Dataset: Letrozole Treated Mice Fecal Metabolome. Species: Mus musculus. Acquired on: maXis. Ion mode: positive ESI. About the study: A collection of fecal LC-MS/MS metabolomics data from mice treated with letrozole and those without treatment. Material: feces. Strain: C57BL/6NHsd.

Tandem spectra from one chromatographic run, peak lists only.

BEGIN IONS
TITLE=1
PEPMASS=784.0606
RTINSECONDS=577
115.070 137
117.085 492
118.090 145
157.116 460
159.137 147
175.130 973
186.120 566
215.141 292
233.172 999
234.177 105
235.156 165
244.164 423
251.183 118
273.189 128
291.212 491
303.199 114
309.227 144
331.209 116
349.259 150
367.268 160
389.251 151
407.299 177
447.298 419
465.344 221
487.319 110
500.390 113
505.332 246
558.422 102
563.380 269
621.421 320
622.426 120
679.463 161
680.475 106
737.505 138
782.080 130
784.061 308
END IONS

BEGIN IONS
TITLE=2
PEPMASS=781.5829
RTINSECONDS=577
115.070 189
117.087 546
133.082 166
157.118 618
159.135 153
175.129 890
176.132 208
186.120 367
215.138 212
215.161 142
216.164 133
233.171 999
234.176 273
234.202 132
244.163 266
262.196 283
273.199 185
291.216 380
299.728 275
331.206 193
349.255 240
387.282 193
389.247 696
407.297 296
447.294 279
465.343 138
483.348 137
505.337 440
541.393 135
563.378 409
616.464 187
621.416 551
674.512 156
679.456 227
737.496 303
738.503 165
END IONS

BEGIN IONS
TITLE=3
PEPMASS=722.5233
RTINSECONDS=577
87.041 289
99.077 184
115.072 444
116.082 124
117.087 733
133.082 270
157.117 551
175.128 999
186.118 221
215.142 131
231.153 120
233.173 769
234.176 119
244.160 188
273.207 146
291.214 461
299.738 175
302.207 154
309.227 294
337.108 135
338.095 181
382.269 118
389.248 234
398.269 135
409.265 177
429.283 172
438.783 200
445.277 178
447.300 246
448.281 203
505.334 451
506.340 199
563.380 306
619.404 156
674.495 123
679.457 386
END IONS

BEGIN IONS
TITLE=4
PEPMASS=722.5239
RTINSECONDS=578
99.074 116
115.071 278
117.086 478
147.098 120
157.117 730
173.112 149
175.128 976
186.120 253
197.112 121
215.140 122
224.173 114
233.171 999
235.154 127
255.152 116
264.177 131
291.214 441
337.105 251
349.262 205
367.260 143
389.247 211
407.298 110
409.268 127
425.319 123
427.294 109
447.292 374
465.342 175
467.306 144
483.344 187
496.328 139
496.837 107
505.327 367
525.349 230
563.375 168
621.418 214
674.483 111
679.455 233
END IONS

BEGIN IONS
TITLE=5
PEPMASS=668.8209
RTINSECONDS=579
99.075 233
117.087 654
133.082 190
157.119 469
158.123 153
173.092 133
175.129 999
177.106 132
191.127 154
226.944 136
233.174 426
234.176 143
254.160 126
255.163 152
291.214 390
337.106 585
365.132 180
385.237 198
389.247 226
390.250 154
407.300 148
408.302 153
442.334 124
447.284 335
449.287 125
465.265 259
466.270 235
505.319 123
523.311 210
533.365 117
549.357 168
581.351 190
590.412 146
599.434 127
621.405 145
639.394 195
END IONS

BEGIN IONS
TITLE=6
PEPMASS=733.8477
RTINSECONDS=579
99.075 259
115.070 390
117.088 603
157.118 593
166.123 113
175.128 999
177.107 216
192.154 117
215.160 260
233.172 641
235.157 271
245.150 151
246.142 170
254.184 161
283.174 221
291.211 397
327.206 125
337.103 217
349.258 139
367.220 117
369.266 121
395.259 117
402.260 164
407.289 170
408.301 128
417.268 138
419.263 128
423.292 163
432.278 142
563.374 125
565.349 194
609.384 155
621.422 132
674.516 118
723.477 120
727.473 128
END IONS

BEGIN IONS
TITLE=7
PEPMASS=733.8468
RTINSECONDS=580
87.042 129
89.053 143
99.077 232
101.093 161
115.071 719
117.086 999
118.093 105
133.084 144
151.080 187
157.120 466
175.130 894
177.107 104
179.105 101
197.110 92
215.159 178
217.175 114
233.174 732
249.168 102
283.174 147
291.218 240
311.201 95
327.197 144
337.105 156
338.107 114
349.263 185
365.135 104
371.229 93
447.280 97
505.338 120
539.296 95
549.366 98
563.375 147
607.405 148
621.412 96
679.470 143
723.497 92
END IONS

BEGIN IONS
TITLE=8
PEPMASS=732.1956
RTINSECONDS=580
99.076 121
109.090 136
115.069 293
117.087 708
133.082 188
137.102 178
157.118 570
159.133 155
175.130 999
176.122 111
177.108 248
177.131 195
195.122 125
206.135 121
215.141 175
215.160 130
219.155 146
233.172 684
234.173 145
277.209 123
291.215 523
293.199 142
297.184 178
327.201 226
337.102 213
338.116 108
407.295 148
425.310 147
435.239 108
479.274 157
505.323 188
524.838 108
530.362 143
563.360 211
623.393 133
726.816 113
END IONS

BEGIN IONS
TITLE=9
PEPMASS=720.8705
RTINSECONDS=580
115.070 215
117.088 446
157.117 364
159.134 196
173.112 109
175.129 999
176.135 155
177.111 130
186.121 194
195.145 150
206.131 136
215.141 350
215.165 234
233.172 897
234.173 124
244.165 128
251.179 149
291.214 334
292.214 111
331.741 107
337.099 261
389.255 104
438.284 139
447.289 136
496.286 111
496.322 109
500.374 128
505.333 338
561.355 110
563.377 172
621.421 201
672.492 104
677.435 107
679.462 199
681.441 113
718.833 122
END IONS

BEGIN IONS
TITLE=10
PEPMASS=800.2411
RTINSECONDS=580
99.079 131
101.089 74
115.072 194
117.088 325
147.098 156
157.117 168
159.135 136
175.129 999
177.110 147
195.145 84
197.115 100
215.160 138
233.169 138
234.180 163
235.156 99
253.137 73
293.204 76
322.720 100
338.106 99
349.255 73
357.228 71
365.943 74
389.241 68
444.346 69
447.301 107
465.343 85
478.316 77
498.345 82
526.353 89
554.791 70
557.001 71
637.376 82
676.488 88
681.457 70
734.530 71
792.591 83
END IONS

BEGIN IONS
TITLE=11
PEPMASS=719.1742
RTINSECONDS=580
115.074 206
117.089 999
118.090 135
133.083 207
157.119 756
173.113 270
175.128 949
177.111 186
215.159 153
233.172 622
235.179 135
262.195 141
291.214 510
337.103 157
349.255 373
385.251 143
389.252 144
398.266 198
407.297 173
410.254 139
425.308 135
429.272 140
447.292 478
448.296 132
483.351 189
496.331 170
505.328 485
521.401 135
552.330 144
563.368 240
577.512 205
599.429 132
621.423 192
632.431 138
651.432 212
717.517 139
END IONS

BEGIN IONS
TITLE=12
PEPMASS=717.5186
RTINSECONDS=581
87.040 172
115.071 353
117.087 932
133.083 129
157.119 456
175.130 999
176.138 146
177.107 372
187.122 104
191.122 108
204.147 108
216.140 105
233.172 585
244.154 135
273.204 118
283.179 109
291.214 297
292.220 109
302.209 147
308.242 101
335.221 99
350.264 123
407.296 123
408.298 138
427.268 128
429.279 97
447.291 154
483.350 115
505.330 219
525.322 113
561.372 128
579.369 102
666.441 98
679.476 110
680.454 99
714.521 98
END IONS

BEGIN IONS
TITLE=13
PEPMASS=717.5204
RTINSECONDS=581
99.077 138
101.088 124
115.072 392
117.088 751
133.084 214
137.102 185
157.118 410
173.114 167
175.129 999
176.135 230
197.111 114
233.171 593
234.175 183
291.212 153
297.183 125
302.205 141
331.245 116
337.104 118
349.259 158
367.228 123
391.288 125
391.944 120
408.294 117
447.298 120
447.334 127
465.344 168
477.302 118
487.311 113
501.374 113
563.390 196
589.391 117
609.399 145
618.446 155
659.105 142
692.473 116
714.525 217
END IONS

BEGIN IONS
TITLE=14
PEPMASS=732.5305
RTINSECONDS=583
87.040 116
99.077 126
115.070 242
117.087 524
157.121 185
158.123 104
159.132 100
161.114 91
175.131 999
177.116 169
195.146 100
202.121 106
215.159 96
219.159 96
224.166 105
233.173 345
265.165 98
283.169 109
291.214 327
295.183 124
337.105 380
338.106 141
349.258 220
365.130 134
367.237 99
407.294 207
447.295 141
465.340 94
505.335 105
518.346 130
535.342 100
595.426 115
597.907 100
607.397 88
679.464 207
709.463 118
END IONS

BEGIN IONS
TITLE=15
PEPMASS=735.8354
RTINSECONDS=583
99.076 190
115.072 358
117.087 747
133.080 133
157.120 688
159.137 165
166.125 169
175.130 800
177.111 172
179.114 205
186.122 279
215.158 148
233.171 999
235.152 177
244.163 160
273.178 173
291.213 348
337.106 196
338.108 178
349.262 158
365.135 349
387.245 160
389.249 236
447.304 180
503.318 189
505.336 209
549.358 152
561.367 132
563.377 208
607.400 147
611.350 144
621.418 181
665.447 132
679.461 156
723.494 136
733.848 146
END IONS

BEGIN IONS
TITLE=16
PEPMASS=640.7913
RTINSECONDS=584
99.076 94
115.073 176
116.075 95
117.088 835
118.093 127
133.086 227
157.120 537
175.129 999
179.116 94
216.921 108
233.173 572
234.168 101
239.155 155
251.187 108
291.211 220
313.195 143
329.197 97
331.217 157
337.101 265
337.215 134
349.253 112
365.135 104
377.211 166
389.247 272
435.253 160
438.292 99
447.289 260
505.339 248
506.336 113
519.335 113
549.357 94
551.337 111
563.376 245
565.361 101
609.383 125
621.412 177
END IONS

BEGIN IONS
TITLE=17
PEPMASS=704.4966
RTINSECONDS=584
99.078 57
115.071 52
117.087 102
137.104 51
157.116 83
159.133 33
161.109 24
175.130 145
195.117 38
197.109 20
215.160 32
233.171 74
239.142 25
267.842 23
283.170 30
291.213 48
337.104 98
361.227 21
365.135 999
366.137 132
395.259 23
399.767 22
401.752 22
407.315 28
429.286 21
508.320 20
551.348 22
563.372 23
579.367 24
681.435 21
695.450 23
END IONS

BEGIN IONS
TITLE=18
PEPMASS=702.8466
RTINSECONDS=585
89.054 84
99.077 176
115.072 191
117.087 500
133.085 89
151.097 123
157.119 469
159.135 90
163.071 152
175.128 424
177.109 268
191.127 138
195.115 122
233.173 432
234.182 96
234.804 94
249.176 79
253.158 89
273.192 105
287.192 80
291.214 319
337.098 107
365.132 999
377.218 108
389.262 95
391.235 94
405.237 85
416.289 81
419.221 82
419.250 100
429.283 117
447.291 86
554.380 81
595.375 91
639.388 98
699.472 85
END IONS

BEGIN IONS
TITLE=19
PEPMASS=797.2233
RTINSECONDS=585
89.054 104
99.078 182
115.071 164
117.088 999
157.119 392
159.132 110
175.131 766
177.110 160
191.126 120
215.162 233
217.179 131
233.171 852
239.143 108
262.189 140
286.183 104
289.198 110
291.214 244
292.222 121
337.105 242
350.259 115
365.127 112
369.268 103
391.224 116
402.267 125
458.287 104
483.343 202
493.304 150
581.420 116
622.415 109
637.426 103
711.442 121
737.499 134
792.558 104
795.242 104
795.527 160
795.578 139
END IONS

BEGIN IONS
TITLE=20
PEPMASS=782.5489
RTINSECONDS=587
99.075 218
117.087 763
133.081 320
157.119 473
159.133 156
175.128 999
186.123 238
194.119 122
206.141 197
215.143 184
233.170 614
234.173 184
273.198 181
283.171 128
291.217 203
331.230 146
337.103 183
349.254 122
372.275 119
389.256 129
407.308 201
447.289 376
448.298 137
463.297 120
505.334 204
521.339 173
525.852 125
613.452 116
621.428 153
633.456 119
679.456 140
725.836 234
737.500 115
767.518 116
778.539 115
780.576 155
END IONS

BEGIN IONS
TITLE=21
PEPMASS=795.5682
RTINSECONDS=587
99.076 302
115.071 479
117.088 759
133.081 280
157.117 610
159.135 240
166.127 177
175.130 999
176.128 120
186.120 149
191.134 117
205.144 125
215.163 107
233.172 393
235.151 139
291.213 143
292.219 124
302.176 107
334.718 132
337.102 310
338.100 104
349.260 110
365.138 123
367.268 177
426.747 123
465.331 113
477.296 127
478.837 106
496.962 119
535.324 110
537.330 130
618.430 105
627.476 128
697.505 132
769.483 132
795.569 201
END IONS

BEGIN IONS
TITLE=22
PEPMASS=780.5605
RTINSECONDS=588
87.041 237
89.057 159
99.074 223
115.073 403
117.087 626
133.082 250
157.118 506
159.137 264
173.113 128
175.130 747
176.136 178
177.112 166
186.121 183
215.158 263
233.173 999
291.211 202
301.229 108
302.205 146
309.223 115
337.101 154
349.258 148
360.256 111
367.270 204
389.244 156
391.252 109
400.945 115
405.241 117
407.299 160
439.272 153
443.341 133
447.287 130
458.339 113
563.388 137
579.364 123
621.419 184
737.496 125
END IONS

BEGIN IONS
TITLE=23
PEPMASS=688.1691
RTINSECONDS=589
87.038 250
117.088 999
133.085 164
157.119 335
175.127 762
177.109 158
233.173 749
234.172 132
235.145 118
239.142 124
263.184 170
291.220 185
297.192 110
302.202 132
313.271 269
325.208 149
327.195 123
349.250 151
349.270 155
355.263 125
361.228 113
377.213 202
389.236 110
409.269 118
449.268 143
453.292 133
477.302 107
491.329 108
535.349 110
537.322 107
577.389 148
579.382 128
609.391 113
611.349 112
639.388 127
679.462 159
END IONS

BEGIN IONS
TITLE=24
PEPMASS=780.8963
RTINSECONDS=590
87.042 87
115.072 235
117.087 481
157.119 579
159.133 115
173.116 182
175.130 999
177.109 115
186.120 270
191.125 121
192.153 92
215.161 180
233.175 665
234.175 139
267.176 84
273.192 135
291.216 144
337.100 339
337.226 85
391.236 80
409.767 91
447.288 174
458.293 92
465.365 146
468.306 95
502.880 87
505.324 91
547.340 87
550.889 100
579.371 83
621.408 84
664.437 106
678.481 80
706.479 98
711.461 90
737.504 98
END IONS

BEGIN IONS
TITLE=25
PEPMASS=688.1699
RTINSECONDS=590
115.072 327
117.087 708
145.120 107
157.120 328
166.125 237
175.130 999
177.113 127
192.131 137
195.144 105
224.128 131
231.134 111
233.171 477
237.141 122
239.235 109
249.164 129
249.258 130
277.199 152
291.213 288
302.201 138
313.270 252
327.198 217
331.281 170
349.259 241
385.778 103
389.256 108
391.230 134
407.230 156
407.298 122
419.256 114
447.266 131
461.271 122
494.850 113
505.335 105
523.868 109
545.367 126
651.432 124
END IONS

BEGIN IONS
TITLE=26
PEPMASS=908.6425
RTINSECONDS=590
99.077 260
101.095 170
115.068 135
117.086 650
133.079 183
147.102 129
157.119 331
159.132 209
175.131 556
194.121 159
197.112 149
215.141 263
233.174 455
235.159 182
262.196 143
264.181 160
281.177 163
291.210 172
302.216 231
331.231 128
337.104 151
349.255 161
366.132 142
371.234 143
447.284 138
447.316 143
456.319 137
503.305 128
564.373 127
574.410 126
621.427 139
749.546 159
905.657 251
906.166 999
906.646 392
908.641 991
END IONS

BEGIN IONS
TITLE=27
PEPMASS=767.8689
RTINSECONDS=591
99.076 214
115.071 307
117.089 499
133.081 278
157.120 401
159.141 132
173.117 159
175.096 105
175.131 973
176.134 258
191.127 186
197.107 123
233.171 999
234.176 104
239.144 155
249.168 109
283.170 105
291.207 191
305.157 102
317.197 103
325.873 120
337.099 129
338.108 120
367.228 115
387.745 101
429.271 141
447.325 112
522.358 105
535.345 128
549.352 141
567.347 111
576.393 107
590.417 101
616.458 110
706.490 131
765.517 140
END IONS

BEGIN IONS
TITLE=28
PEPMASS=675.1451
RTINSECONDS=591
87.039 27
115.071 79
117.087 111
118.089 28
157.116 24
163.073 30
175.126 85
233.173 91
291.214 59
337.103 738
338.110 21
350.262 21
365.135 999
366.142 24
END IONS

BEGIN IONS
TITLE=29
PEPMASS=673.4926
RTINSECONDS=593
89.052 118
99.075 148
115.070 430
117.088 999
133.085 137
157.119 238
163.073 172
166.125 111
175.130 618
176.133 152
177.105 269
221.139 112
233.173 779
234.173 241
267.177 136
283.171 118
291.214 440
317.203 141
337.101 701
338.113 159
365.133 190
389.244 116
407.295 165
410.756 138
415.256 137
447.292 123
449.270 102
487.314 168
504.319 118
521.329 114
533.340 145
563.392 180
607.422 107
623.394 155
637.400 233
642.428 106
END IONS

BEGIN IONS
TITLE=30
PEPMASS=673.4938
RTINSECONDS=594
99.077 126
115.072 260
117.088 431
133.082 231
157.119 465
175.131 999
215.165 138
216.922 98
233.171 454
234.174 101
291.217 337
337.100 585
338.109 170
355.232 131
359.175 146
363.198 117
365.129 146
377.206 170
389.263 161
407.293 116
421.244 117
439.277 129
447.298 137
448.293 105
463.291 113
467.315 99
479.281 122
496.350 106
537.333 115
546.353 102
554.862 110
595.362 115
662.459 139
667.435 120
671.487 135
673.491 106
END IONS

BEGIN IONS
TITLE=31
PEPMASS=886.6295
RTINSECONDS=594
99.076 165
101.085 151
115.071 193
117.085 440
157.119 350
159.138 192
175.130 421
186.119 133
205.138 120
233.172 713
234.177 174
259.174 127
270.721 138
273.192 114
281.201 108
291.227 289
331.241 161
349.252 203
354.245 133
379.266 126
407.296 162
433.264 107
465.334 181
487.332 138
523.384 124
542.386 109
546.360 120
593.394 121
616.441 124
621.423 275
679.456 161
709.483 135
883.657 197
884.151 296
884.639 271
886.633 999
END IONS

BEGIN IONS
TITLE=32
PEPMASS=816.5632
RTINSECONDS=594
99.076 242
117.087 369
157.116 538
175.129 999
186.120 811
197.106 156
206.135 173
215.143 458
233.174 506
234.175 210
244.162 688
273.185 335
291.218 437
302.207 364
302.705 286
331.212 366
389.258 212
447.296 546
505.332 645
507.350 225
563.387 332
619.397 180
621.420 409
622.417 153
678.447 153
679.462 514
680.453 151
681.471 205
737.503 397
738.489 229
813.081 640
813.591 736
814.077 509
814.535 156
814.581 271
816.561 829
END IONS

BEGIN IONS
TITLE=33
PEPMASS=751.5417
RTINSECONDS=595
87.038 173
115.072 418
117.088 459
133.081 378
135.099 135
139.109 125
147.099 127
157.118 524
175.129 999
186.122 197
192.159 131
195.121 163
205.136 196
206.133 123
233.173 910
253.148 128
271.213 143
283.173 139
291.213 439
297.183 185
331.196 161
337.114 144
339.232 134
349.256 197
350.256 129
399.255 170
407.302 127
413.270 125
430.300 145
451.250 142
463.290 150
551.343 219
689.768 127
709.463 227
737.491 236
748.555 126
END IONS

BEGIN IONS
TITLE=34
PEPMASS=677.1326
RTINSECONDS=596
115.072 25
117.088 31
133.083 23
157.119 39
175.130 66
177.107 23
233.170 48
291.214 25
305.157 27
337.103 515
338.106 59
349.259 25
365.134 999
366.137 194
END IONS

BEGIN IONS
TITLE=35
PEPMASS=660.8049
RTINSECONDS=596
99.076 177
115.069 180
117.087 867
118.089 136
133.084 136
137.102 153
157.120 205
175.129 999
177.108 162
199.121 92
215.162 153
233.172 440
244.165 105
291.210 165
297.187 124
307.171 96
313.194 149
337.109 150
349.253 112
355.225 96
391.256 85
405.252 139
413.786 91
431.261 119
435.239 110
445.276 105
446.282 106
447.297 280
448.288 86
502.344 86
546.380 137
562.367 86
563.370 107
621.463 107
622.419 90
657.462 101
END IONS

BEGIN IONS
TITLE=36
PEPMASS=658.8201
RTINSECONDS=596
87.038 143
101.056 103
101.089 124
115.072 125
115.129 107
117.085 369
118.090 149
157.120 279
173.115 130
175.130 999
183.124 121
204.143 105
233.173 664
234.183 137
251.185 132
267.179 111
273.174 140
291.208 157
309.229 109
310.217 130
343.219 113
371.245 189
405.234 130
407.302 156
425.273 122
447.290 158
463.287 250
476.841 117
485.350 113
563.382 264
579.363 115
588.461 117
593.379 105
637.410 137
651.430 113
653.442 134
END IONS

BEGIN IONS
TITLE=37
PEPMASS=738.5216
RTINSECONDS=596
81.066 96
99.076 113
101.093 77
115.073 327
117.068 82
117.087 497
118.091 99
133.082 207
157.118 227
158.122 85
175.131 999
191.078 83
215.162 169
233.171 376
234.177 110
251.188 83
291.212 167
323.202 99
327.209 80
349.261 127
355.238 101
365.136 96
371.245 96
407.303 145
417.249 88
433.281 103
447.293 93
463.291 81
490.337 83
505.335 159
549.359 109
586.890 89
594.379 95
621.423 201
705.506 88
736.487 78
END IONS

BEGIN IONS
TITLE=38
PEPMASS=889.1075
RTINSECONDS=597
87.038 143
99.076 133
115.070 251
117.086 150
157.081 170
157.118 483
158.128 109
159.134 159
175.129 407
186.125 128
233.171 422
234.136 108
291.216 146
302.203 105
375.760 121
429.286 109
445.283 129
477.306 176
491.326 116
505.329 156
530.398 107
571.376 117
593.385 136
607.411 120
621.443 105
651.427 269
679.457 174
687.460 104
767.507 106
781.575 106
797.551 109
886.129 449
886.553 107
886.630 799
887.143 341
889.107 999
END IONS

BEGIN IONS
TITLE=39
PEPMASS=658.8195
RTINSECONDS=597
89.057 127
99.076 160
101.052 149
115.071 226
117.085 271
133.082 181
145.083 112
157.121 199
175.097 102
175.131 999
186.121 190
197.116 124
233.170 445
238.161 106
291.213 251
337.103 123
338.111 127
349.248 105
361.234 130
365.139 117
371.231 97
407.288 88
417.269 89
419.270 100
425.310 88
427.302 114
435.252 137
447.286 305
477.319 127
505.340 104
510.324 100
516.376 91
551.343 99
565.359 127
637.421 145
649.421 92
END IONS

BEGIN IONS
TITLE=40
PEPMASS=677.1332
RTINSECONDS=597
117.088 32
157.120 44
175.130 75
233.172 54
337.104 422
338.107 65
365.135 999
366.139 143
END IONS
